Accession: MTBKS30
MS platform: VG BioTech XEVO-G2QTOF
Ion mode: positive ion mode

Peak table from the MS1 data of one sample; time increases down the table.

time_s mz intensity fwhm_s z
4 159.970 3.5e2 1 -
4 139.964 2.9e2 3 -
5 118.945 4.7e2 1 -
5 113.966 3.3e2 1 -
7 143.962 3.2e2 1 -
7 184.986 3.8e2 1 -
7 142.960 2.8e2 1 -
7 163.943 3.6e2 1 -
8 107.950 2.9e2 1 -
8 96.961 2.9e2 1 -
8 118.947 2.9e2 1 -
8 139.960 2.8e2 1 -
9 159.968 3.4e2 3 -
10 117.933 3.8e2 1 -
12 163.940 4.9e2 9 -
12 159.968 3.5e2 2 -
13 139.962 2.8e2 2 -
13 113.963 5.9e2 10 -
13 163.938 3.8e2 2 -
15 159.966 3.2e2 1 -
15 159.970 3.4e2 2 -
16 143.958 3.5e2 2 -
17 159.964 3.5e2 1 -
17 118.942 4.6e2 5 -
17 117.937 2.9e2 2 -
18 107.950 3.0e2 3 -
18 128.953 3.6e2 1 -
18 159.966 3.5e2 1 -
19 118.943 4.4e2 3 -
19 163.942 3.4e2 1 -
20 159.966 3.0e2 2 -
20 163.940 4.4e2 4 -
21 107.950 3.2e2 1 -
21 117.932 3.2e2 1 -
21 118.941 5.5e2 3 -
21 163.937 3.4e2 1 -
22 128.950 7.4e2 1 -
22 184.986 3.0e2 3 -
23 159.968 2.8e2 1 1
24 143.960 4.0e2 1 -
24 142.961 2.9e2 1 -
25 163.937 2.9e2 1 -
25 113.960 2.8e2 0 -
25 113.966 4.2e2 1 -
27 145.930 3.6e2 2 -
27 182.985 4.1e2 2 -
28 117.935 3.3e2 4 -
28 163.940 3.9e2 5 -
28 159.968 3.7e2 1 -
30 163.939 4.8e2 1 -
31 113.963 5.7e2 2 -
31 97.968 3.2e2 1 -
31 159.965 4.0e2 3 -
34 145.928 3.4e2 4 -
34 139.963 3.4e2 3 -
34 159.968 4.2e2 1 -
35 142.959 2.8e2 3 -
36 182.985 5.3e2 1 1
37 145.930 3.1e2 1 -
39 163.939 5.7e2 2 -
39 143.958 5.2e2 3 -
39 107.950 3.4e2 1 -
39 159.967 3.5e2 4 -
40 182.985 4.8e2 3 -
40 117.934 3.2e2 4 -
41 118.942 3.8e2 1 -
42 182.964 5.3e2 0 -
43 232.918 3.1e2 1 -
43 255.940 4.7e2 1 -
43 73.533 3.3e2 1 -
43 87.992 4.7e2 1 -
43 227.982 4.6e2 1 -
43 231.918 4.0e2 1 -
43 298.936 3.7e2 1 -
43 214.913 3.3e2 1 -
43 386.932 3.9e2 1 -
43 414.869 3.5e2 1 -
43 158.962 3.0e2 4 -
44 219.983 7.0e2 1 -
44 528.909 3.9e2 1 -
44 454.892 3.2e2 1 -
44 585.895 4.7e2 1 -
44 316.949 3.9e2 3 -
44 186.955 3.6e2 1 -
44 414.925 3.2e2 1 -
44 869.838 3.2e2 3 2
44 106.004 5.5e2 4 -
44 240.952 4.5e2 1 -
44 355.937 3.8e2 1 -
44 242.995 3.6e2 1 -
44 612.903 3.4e2 1 -
44 228.968 7.5e2 3 -
44 413.921 5.8e2 3 -
44 497.907 5.7e2 1 -
44 232.922 4.5e2 3 -
44 754.861 3.3e2 1 -
44 583.395 2.9e2 1 -
44 339.965 2.8e2 1 -
44 727.865 2.8e2 1 -
44 525.910 6.1e2 1 -
44 755.868 4.0e2 1 -
44 869.860 3.9e2 1 -
44 267.014 3.4e2 2 -
44 158.011 4.6e2 2 -
44 315.955 4.1e2 3 -
44 453.904 3.3e2 3 -
44 610.902 2.9e2 1 -
44 219.986 7.0e2 3 -
44 107.001 6.0e2 4 -
44 243.000 5.6e2 3 -
44 356.931 5.0e2 3 -
44 298.946 4.5e2 1 -
44 83.037 3.0e2 1 -
44 470.911 6.4e2 1 -
44 584.897 5.8e2 2 -
44 241.954 2.9e2 2 -
45 413.871 6.7e2 3 -
45 243.998 6.3e2 3 -
45 496.920 4.9e2 2 -
45 468.909 4.7e2 1 -
45 415.866 4.0e2 1 -
45 266.017 3.3e2 1 -
45 527.902 6.6e2 2 -
45 160.992 4.5e2 3 -
45 414.918 3.7e2 1 -
45 240.916 3.6e2 2 -
45 453.895 3.3e2 1 -
45 309.973 2.9e2 2 -
45 612.895 6.8e2 1 -
45 66.019 5.9e2 3 -
45 582.886 5.3e2 2 -
45 868.843 3.2e2 3 -
45 74.032 3.0e2 2 -
45 82.014 7.4e2 2 -
45 611.893 6.6e2 1 -
45 613.887 5.0e2 2 -
45 186.960 4.7e2 1 -
45 644.877 4.6e2 2 -
45 497.898 3.7e2 1 -
45 100.026 2.8e2 1 -
45 265.015 7.0e2 4 -
45 611.887 6.5e2 1 -
45 582.896 6.0e2 2 -
45 355.933 4.6e2 2 -
45 423.953 4.2e2 1 1
45 100.023 4.1e2 1 -
45 583.895 5.3e2 3 -
45 123.040 3.1e2 3 -
45 337.968 3.0e2 2 -
45 451.906 7.2e2 2 -
45 584.892 6.2e2 2 -
45 287.960 5.3e2 2 -
45 113.007 3.3e2 1 -
45 387.925 3.0e2 1 -
45 500.910 2.8e2 1 -
45 185.960 5.9e2 1 -
45 240.953 5.7e2 1 -
45 469.916 4.2e2 2 -
45 414.872 2.9e2 1 -
45 614.895 3.6e2 3 -
46 82.537 7.2e2 3 -
46 160.995 3.9e2 1 -
46 754.853 3.3e2 1 -
46 470.917 4.3e2 1 -
46 141.960 3.9e2 1 -
46 500.905 3.1e2 1 -
46 242.952 2.9e2 1 -
46 157.015 6.3e2 4 -
46 354.929 6.2e2 1 -
46 386.918 5.0e2 1 -
46 644.887 4.2e2 1 -
46 698.880 3.3e2 2 -
46 526.909 6.3e2 1 -
46 113.010 4.3e2 1 -
46 265.929 4.2e2 2 -
46 146.165 5.8e2 2 -
46 149.952 3.2e2 3 -
46 414.878 3.1e2 1 -
46 498.899 5.5e2 1 -
46 412.911 5.3e2 1 -
46 272.945 3.9e2 2 -
46 198.938 3.4e2 1 -
46 240.950 3.2e2 1 -
46 299.890 2.8e2 1 -
46 95.061 3.0e2 1 -
47 354.935 2.9e2 1 -
47 271.949 3.3e2 0 -
47 352.886 5.4e2 1 -
47 436.865 2.8e2 1 -
47 434.847 5.9e2 1 1
47 266.924 3.0e2 1 -
47 324.863 5.4e2 1 -
47 688.733 3.4e2 1 -
47 602.771 4.8e2 1 -
47 492.792 3.3e2 1 -
47 688.722 3.2e2 1 1
48 574.751 6.2e2 1 -
48 910.601 3.6e2 1 -
48 742.673 3.4e2 1 -
48 491.780 2.8e2 1 -
